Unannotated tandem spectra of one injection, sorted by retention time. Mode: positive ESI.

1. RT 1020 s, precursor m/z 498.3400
mz:184.0273 int:100,
mz:480.3346 int:96,
mz:479.3348 int:58,
mz:185.0239 int:40,
mz:186.0423 int:22,
mz:441.1797 int:12,
mz:442.2164 int:6,
mz:478.3405 int:5,
mz:481.2475 int:3

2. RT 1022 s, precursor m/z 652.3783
mz:635.3193 int:100,
mz:509.1902 int:98,
mz:291.1700 int:56,
mz:283.0213 int:55,
mz:150.9160 int:46,
mz:335.1932 int:44,
mz:327.0441 int:25,
mz:209.0375 int:16,
mz:259.0927 int:13,
mz:247.1343 int:13,
mz:238.9715 int:11,
mz:195.0003 int:10,
mz:164.9933 int:9,
mz:253.0359 int:8,
mz:636.2990 int:8,
mz:510.1731 int:8,
mz:184.0045 int:7,
mz:634.4189 int:7,
mz:597.3049 int:7,
mz:235.0447 int:7,
mz:371.0901 int:7,
mz:297.1017 int:7

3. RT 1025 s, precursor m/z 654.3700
mz:511.1828 int:100,
mz:637.3268 int:92,
mz:291.1815 int:62,
mz:636.3652 int:61,
mz:510.2058 int:49,
mz:335.1926 int:46,
mz:285.0365 int:45,
mz:152.9379 int:34,
mz:597.3308 int:32,
mz:150.9424 int:26,
mz:292.1721 int:24,
mz:283.0353 int:23,
mz:329.0814 int:20,
mz:209.0311 int:20,
mz:259.1022 int:19,
mz:598.3206 int:19,
mz:518.3149 int:19,
mz:509.1930 int:19,
mz:336.2079 int:18,
mz:233.0907 int:17,
mz:284.0369 int:16,
mz:247.1491 int:14

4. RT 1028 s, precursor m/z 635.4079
mz:484.3625 int:100,
mz:471.3302 int:73,
mz:618.4361 int:58,
mz:296.1781 int:50,
mz:617.4268 int:44,
mz:340.2261 int:44,
mz:441.3441 int:38,
mz:544.3842 int:35,
mz:427.3160 int:33,
mz:559.4119 int:30,
mz:572.4077 int:29,
mz:396.2935 int:28,
mz:239.1140 int:22,
mz:252.1460 int:22,
mz:501.3139 int:20,
mz:310.2028 int:20,
mz:383.2895 int:19,
mz:440.3587 int:18,
mz:528.4022 int:18,
mz:529.3857 int:14,
mz:487.3004 int:13,
mz:312.1969 int:13

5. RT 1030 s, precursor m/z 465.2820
mz:437.2546 int:100,
mz:447.2325 int:17,
mz:353.1951 int:13,
mz:391.2443 int:9,
mz:409.1957 int:7,
mz:237.1075 int:6,
mz:419.2398 int:5,
mz:363.1162 int:4,
mz:255.1113 int:4,
mz:193.0767 int:3,
mz:283.1440 int:3

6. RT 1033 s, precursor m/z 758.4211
mz:741.3821 int:100,
mz:493.2412 int:88,
mz:184.0037 int:17,
mz:740.4410 int:13,
mz:573.3228 int:12,
mz:289.1151 int:4,
mz:529.3349 int:4

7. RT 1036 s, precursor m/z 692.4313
mz:619.2876 int:100,
mz:675.3812 int:94,
mz:601.3180 int:23,
mz:674.3206 int:21,
mz:563.2311 int:19,
mz:657.4952 int:13,
mz:183.9864 int:10,
mz:575.4139 int:7,
mz:291.1757 int:7,
mz:632.4284 int:6,
mz:675.9843 int:6,
mz:545.2544 int:6,
mz:335.1086 int:4,
mz:557.3626 int:4,
mz:549.3749 int:4,
mz:235.1437 int:3,
mz:581.3334 int:3,
mz:631.4061 int:3

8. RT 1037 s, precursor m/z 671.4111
mz:615.3625 int:100,
mz:379.2159 int:21,
mz:653.3774 int:15,
mz:237.0508 int:9,
mz:323.1476 int:8,
mz:293.0974 int:7,
mz:635.4204 int:7,
mz:654.1856 int:7,
mz:633.3470 int:6,
mz:559.2722 int:5,
mz:453.2170 int:4,
mz:259.1320 int:3,
mz:395.2000 int:3

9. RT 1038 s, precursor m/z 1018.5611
mz:777.3743 int:100,
mz:833.4694 int:87,
mz:493.2651 int:47,
mz:549.3090 int:42,
mz:1001.5289 int:34,
mz:265.0903 int:11,
mz:793.4014 int:4,
mz:609.4480 int:3

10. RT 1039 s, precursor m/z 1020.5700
mz:779.4268 int:100,
mz:835.4635 int:82,
mz:778.4557 int:46,
mz:1003.5940 int:45,
mz:550.4252 int:29,
mz:834.4819 int:29,
mz:494.3696 int:28,
mz:551.3217 int:23,
mz:493.3259 int:21,
mz:549.3246 int:19,
mz:495.3404 int:14,
mz:1002.6053 int:10,
mz:265.1409 int:8,
mz:777.6100 int:8,
mz:883.5329 int:5,
mz:795.4283 int:5,
mz:833.6122 int:5,
mz:266.1333 int:5,
mz:975.9719 int:4,
mz:794.5814 int:3

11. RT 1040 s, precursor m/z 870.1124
mz:496.0530 int:100,
mz:853.1122 int:26,
mz:339.9826 int:17,
mz:514.0607 int:9,
mz:496.6849 int:5

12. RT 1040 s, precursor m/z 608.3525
mz:465.1686 int:100,
mz:591.3228 int:47,
mz:283.0266 int:29,
mz:291.1706 int:25,
mz:150.9456 int:19,
mz:209.0535 int:11,
mz:335.2072 int:11,
mz:165.0636 int:10,
mz:253.0515 int:7,
mz:552.3281 int:7,
mz:327.0403 int:6,
mz:239.0078 int:6,
mz:590.4654 int:5,
mz:195.0053 int:4,
mz:247.1409 int:3

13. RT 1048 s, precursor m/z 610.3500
mz:467.1673 int:100,
mz:593.3148 int:50,
mz:285.0347 int:29,
mz:291.1698 int:26,
mz:152.9574 int:21,
mz:335.1889 int:11,
mz:466.1816 int:10,
mz:209.0323 int:8,
mz:165.0162 int:7,
mz:253.0814 int:7,
mz:329.0785 int:6,
mz:592.3976 int:5,
mz:355.0273 int:5,
mz:241.0152 int:4,
mz:150.9450 int:4,
mz:196.9997 int:3,
mz:292.1551 int:3,
mz:283.1343 int:3,
mz:247.1595 int:3,
mz:465.0605 int:3

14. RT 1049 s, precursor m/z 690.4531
mz:617.3512 int:100,
mz:599.3687 int:39,
mz:673.3930 int:32,
mz:655.4428 int:26,
mz:561.2811 int:13,
mz:672.4637 int:6

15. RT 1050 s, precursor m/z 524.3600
mz:184.0135 int:100,
mz:505.3437 int:74,
mz:506.3331 int:29,
mz:184.9977 int:20,
mz:186.0000 int:5

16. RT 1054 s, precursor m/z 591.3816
mz:575.0939 int:100,
mz:441.3178 int:47,
mz:516.3419 int:25,
mz:428.2973 int:24,
mz:296.1531 int:17,
mz:486.3385 int:15,
mz:297.1576 int:14,
mz:529.3405 int:13,
mz:440.3071 int:11,
mz:501.3556 int:10,
mz:458.2579 int:8,
mz:485.3453 int:8,
mz:384.2646 int:8,
mz:239.1234 int:7,
mz:427.3017 int:7,
mz:335.1865 int:6,
mz:457.2945 int:6,
mz:397.2729 int:5,
mz:208.0951 int:5,
mz:515.5295 int:5,
mz:444.2435 int:5,
mz:472.2904 int:4

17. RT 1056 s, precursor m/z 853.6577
mz:522.3528 int:100,
mz:793.5468 int:20,
mz:569.3058 int:12,
mz:836.5583 int:11,
mz:609.3364 int:9,
mz:524.3608 int:6,
mz:523.4188 int:4

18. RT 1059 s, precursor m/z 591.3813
mz:440.3088 int:100,
mz:427.3015 int:57,
mz:296.1943 int:57,
mz:515.3185 int:52,
mz:574.3856 int:38,
mz:485.3535 int:32,
mz:528.3637 int:21,
mz:239.1294 int:20,
mz:383.2851 int:20,
mz:334.1635 int:18,
mz:457.2912 int:17,
mz:500.3750 int:17,
mz:443.2545 int:16,
mz:283.0884 int:11,
mz:252.1499 int:11,
mz:484.3911 int:11,
mz:208.1432 int:10,
mz:471.3163 int:9,
mz:380.2881 int:9,
mz:410.3068 int:9,
mz:396.3431 int:9,
mz:339.2524 int:9

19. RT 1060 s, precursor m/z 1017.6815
mz:522.3187 int:100,
mz:496.3454 int:98,
mz:625.4489 int:42,
mz:478.3022 int:17,
mz:504.3239 int:10,
mz:510.3500 int:8,
mz:679.3845 int:7,
mz:536.3647 int:6,
mz:522.9501 int:6

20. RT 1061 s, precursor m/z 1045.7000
mz:523.3394 int:100,
mz:522.3363 int:89,
mz:524.3367 int:82,
mz:707.3981 int:12,
mz:505.3389 int:11,
mz:504.3209 int:10,
mz:706.4197 int:9,
mz:506.3297 int:8,
mz:537.3453 int:7,
mz:538.4127 int:7,
mz:536.3506 int:6,
mz:705.4293 int:4,
mz:986.6367 int:4

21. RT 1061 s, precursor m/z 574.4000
mz:557.3899 int:100,
mz:431.2115 int:61,
mz:291.1821 int:29,
mz:335.2305 int:14,
mz:249.0826 int:14,
mz:556.4004 int:10,
mz:417.1860 int:10,
mz:184.0058 int:9,
mz:165.0289 int:6,
mz:235.0721 int:6,
mz:209.0555 int:5,
mz:253.0616 int:5,
mz:161.0363 int:5,
mz:293.1119 int:4,
mz:205.0265 int:4,
mz:247.1515 int:3

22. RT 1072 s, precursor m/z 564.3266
mz:421.1534 int:100,
mz:547.3149 int:24,
mz:150.9980 int:13,
mz:283.0630 int:11,
mz:209.0740 int:8,
mz:335.2246 int:5,
mz:291.2159 int:5,
mz:327.0743 int:4,
mz:165.0438 int:3

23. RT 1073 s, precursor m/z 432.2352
mz:415.2047 int:100,
mz:414.2574 int:30,
mz:416.0557 int:27,
mz:361.2676 int:13,
mz:320.9034 int:10,
mz:376.1851 int:10,
mz:413.3393 int:8,
mz:322.9289 int:7,
mz:129.0284 int:6,
mz:362.2527 int:6,
mz:145.0912 int:6,
mz:345.2209 int:4,
mz:317.2692 int:4,
mz:386.3054 int:4,
mz:316.2657 int:4,
mz:377.1196 int:4,
mz:397.2776 int:4,
mz:332.3636 int:3

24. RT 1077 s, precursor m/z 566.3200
mz:423.1399 int:100,
mz:549.2946 int:27,
mz:152.9409 int:11,
mz:285.0237 int:10,
mz:209.0698 int:8,
mz:422.1621 int:8,
mz:335.2041 int:6,
mz:291.1733 int:5,
mz:428.4023 int:4,
mz:329.1472 int:4,
mz:165.0415 int:3

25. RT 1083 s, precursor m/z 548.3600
mz:472.3409 int:100,
mz:442.3276 int:70,
mz:531.3401 int:42,
mz:397.2838 int:37,
mz:485.3353 int:28,
mz:384.2635 int:23,
mz:379.2395 int:20,
mz:425.3028 int:17,
mz:419.1424 int:16,
mz:414.2449 int:15,
mz:441.3845 int:14,
mz:400.2399 int:13,
mz:428.2621 int:11,
mz:265.1602 int:11,
mz:530.3610 int:10,
mz:367.2809 int:9,
mz:353.2403 int:9,
mz:471.4046 int:9,
mz:457.3201 int:9,
mz:340.2456 int:9,
mz:413.2740 int:8,
mz:396.3038 int:8

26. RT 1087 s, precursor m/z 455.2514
mz:381.2007 int:100,
mz:385.2921 int:25,
mz:437.2788 int:15,
mz:399.2208 int:4,
mz:446.8099 int:4,
mz:315.1578 int:4,
mz:419.2903 int:3,
mz:314.2509 int:3

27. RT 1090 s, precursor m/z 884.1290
mz:510.0632 int:100,
mz:339.9579 int:12,
mz:866.9725 int:11,
mz:528.0614 int:7

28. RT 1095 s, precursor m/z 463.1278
mz:445.2996 int:100,
mz:389.1752 int:82,
mz:407.2007 int:62,
mz:417.2791 int:40,
mz:431.3055 int:39,
mz:427.3289 int:31,
mz:435.3002 int:28,
mz:420.2310 int:26,
mz:446.2003 int:22,
mz:196.9559 int:21,
mz:381.2004 int:19,
mz:444.3202 int:16,
mz:393.2828 int:12,
mz:416.4308 int:11,
mz:375.3057 int:11,
mz:403.2259 int:10,
mz:419.2115 int:10,
mz:390.1972 int:9,
mz:309.3438 int:8,
mz:347.2234 int:7,
mz:361.1809 int:7,
mz:425.2890 int:6

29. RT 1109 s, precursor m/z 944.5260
mz:927.5483 int:100,
mz:926.5158 int:58,
mz:833.5616 int:57,
mz:549.2982 int:45,
mz:793.4505 int:44,
mz:703.4284 int:40,
mz:925.0371 int:20,
mz:569.2725 int:15,
mz:759.6467 int:15,
mz:884.7219 int:14,
mz:909.6096 int:13,
mz:900.3805 int:10,
mz:831.1080 int:10,
mz:888.5644 int:10,
mz:808.6473 int:9,
mz:859.7761 int:9,
mz:265.2087 int:8,
mz:827.6063 int:8,
mz:901.6151 int:7,
mz:784.6602 int:7,
mz:857.5310 int:7,
mz:550.1167 int:7

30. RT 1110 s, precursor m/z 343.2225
mz:343.2179 int:100,
mz:315.2014 int:52,
mz:325.1946 int:51,
mz:240.1868 int:34,
mz:287.1210 int:28,
mz:307.1991 int:10,
mz:326.9732 int:6,
mz:297.2275 int:6,
mz:301.2170 int:5,
mz:286.2159 int:5,
mz:269.1184 int:4,
mz:326.2708 int:4,
mz:299.2531 int:4,
mz:311.2320 int:4,
mz:233.2097 int:4,
mz:283.2096 int:3,
mz:259.1329 int:3,
mz:324.2993 int:3,
mz:231.0705 int:3,
mz:285.2814 int:3,
mz:281.2398 int:3,
mz:243.0600 int:3

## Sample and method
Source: Homo sapiens
Acquired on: LTQ Orbitrap Velos
Preparation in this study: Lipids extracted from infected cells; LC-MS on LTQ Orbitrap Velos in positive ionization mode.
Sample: strain: 2B4; method: lipidomics, positive ionization, LTQ Orbitrap Velos; time: 0 h post-infection; material: cells; dose: MOI 5; treatment: icSARS-CoV infection
Data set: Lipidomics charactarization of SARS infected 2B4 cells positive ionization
